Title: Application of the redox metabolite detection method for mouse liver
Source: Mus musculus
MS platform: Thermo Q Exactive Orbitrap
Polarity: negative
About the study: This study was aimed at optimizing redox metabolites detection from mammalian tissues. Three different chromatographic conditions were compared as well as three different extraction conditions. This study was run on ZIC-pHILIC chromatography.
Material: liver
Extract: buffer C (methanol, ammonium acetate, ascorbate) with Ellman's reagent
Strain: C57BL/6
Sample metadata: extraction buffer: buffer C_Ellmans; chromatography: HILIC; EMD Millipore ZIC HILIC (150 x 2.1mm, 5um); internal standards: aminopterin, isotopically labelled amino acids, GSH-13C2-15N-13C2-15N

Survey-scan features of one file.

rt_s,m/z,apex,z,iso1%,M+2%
1109,201.113,3.1e4,-,-,-
1110,134.047,3.3e4,-,-,-
1110,220.147,3.2e4,-,-,-
1110,182.010,3.2e4,-,-,-
1112,194.906,2.8e5,-,-,-
1112,276.901,3.1e4,-,-,-
1115,89.024,3.2e5,-,-,-
1115,121.030,2.6e5,-,-,-
1115,194.952,8.8e4,-,-,-
1115,336.868,3.8e4,-,-,-
1116,100.986,2.3e5,-,-,-
1116,86.025,2.3e4,-,-,-
1118,117.929,4.1e4,-,-,-
1119,306.985,3.3e5,1,8,-
1119,135.971,3.0e5,-,-,-
1119,257.982,1.3e5,-,-,-
1119,364.991,1.0e5,-,-,-
1119,259.985,4.9e4,-,-,-
1119,260.993,3.5e4,-,-,-
1119,362.994,2.7e4,-,-,-
1119,426.938,2.6e4,-,-,-
1119,153.092,2.5e4,-,-,-
1121,94.993,3.1e5,-,-,-
1121,416.842,2.4e4,-,-,-
1122,121.030,2.5e5,-,-,-
1124,254.919,1.2e5,-,-,-
1124,173.082,3.0e4,-,-,-
1127,306.985,3.2e5,1,8,8
1127,257.982,1.4e5,-,-,-
1127,364.991,1.2e5,-,-,-
1127,426.937,4.5e4,-,-,-
1127,259.984,3.8e4,-,-,-
1127,260.993,3.0e4,-,-,-
1127,224.083,2.8e4,-,-,-
1128,96.977,4.4e4,-,-,-
1130,294.912,5.9e4,-,-,-
1131,306.986,1.9e5,-,-,-
1131,416.947,1.1e5,-,-,-
1131,397.964,3.3e4,-,-,-
1131,152.989,2.9e4,-,-,-
